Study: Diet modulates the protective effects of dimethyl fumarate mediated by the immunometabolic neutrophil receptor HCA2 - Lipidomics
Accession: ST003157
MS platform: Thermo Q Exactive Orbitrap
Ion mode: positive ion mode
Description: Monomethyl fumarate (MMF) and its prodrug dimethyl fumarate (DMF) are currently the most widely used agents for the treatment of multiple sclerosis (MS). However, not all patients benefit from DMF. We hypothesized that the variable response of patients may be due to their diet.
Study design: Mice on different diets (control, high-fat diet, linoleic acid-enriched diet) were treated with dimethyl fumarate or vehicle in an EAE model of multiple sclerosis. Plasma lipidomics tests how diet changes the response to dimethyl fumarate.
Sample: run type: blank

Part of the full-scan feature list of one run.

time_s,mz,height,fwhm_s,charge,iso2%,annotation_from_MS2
121,484.254,7.1e4,12,1,6,
123,489.209,6.3e4,12,1,5,
192,485.111,7.3e4,11,1,26,
230,628.192,9.8e4,13,1,37,
234,371.099,1.9e5,9,1,16,
234,554.173,1.8e5,8,1,28,
234,311.293,1.3e5,29,1,-,
234,333.275,9.5e4,33,1,-,
234,355.068,9.1e4,9,1,13,
234,301.140,6.2e4,71,1,-,
246,325.309,9.6e4,39,-,-,
246,445.118,5.4e4,24,1,25,
252,381.260,1.9e5,44,-,-,
253,347.291,6.5e4,45,-,-,
257,547.469,5.7e4,152,-,-,
262,520.441,5.9e4,147,1,-,
264,431.349,7.5e4,119,1,-,
264,1221.989,5.5e4,116,-,-,
265,628.193,3.8e5,8,1,36,
266,1621.962,8.0e4,123,-,-,
266,1721.955,6.1e4,83,-,-,
268,339.325,8.5e4,43,-,-,
276,533.453,3.5e5,151,1,-,
277,338.341,2.4e5,83,1,-,C22H44NO+
277,519.438,1.8e5,144,-,-,
277,511.472,1.1e5,156,-,-,
277,702.212,8.3e4,51,1,47,
278,393.297,2.2e5,115,1,-,
278,406.328,1.8e5,82,1,4,
291,413.265,1.5e5,162,-,-,
303,702.213,4.5e5,9,1,49,
344,441.297,1.7e5,103,-,-,
349,776.233,4.2e5,9,1,59,
399,546.489,1.6e5,14,1,7,
403,850.251,5.5e5,8,1,68,
415,469.330,1.3e5,65,1,5,
415,447.346,6.9e4,90,-,-,
464,924.271,6.3e5,9,1,75,
500,536.167,1.8e5,10,1,31,
512,681.580,8.2e4,27,1,12,
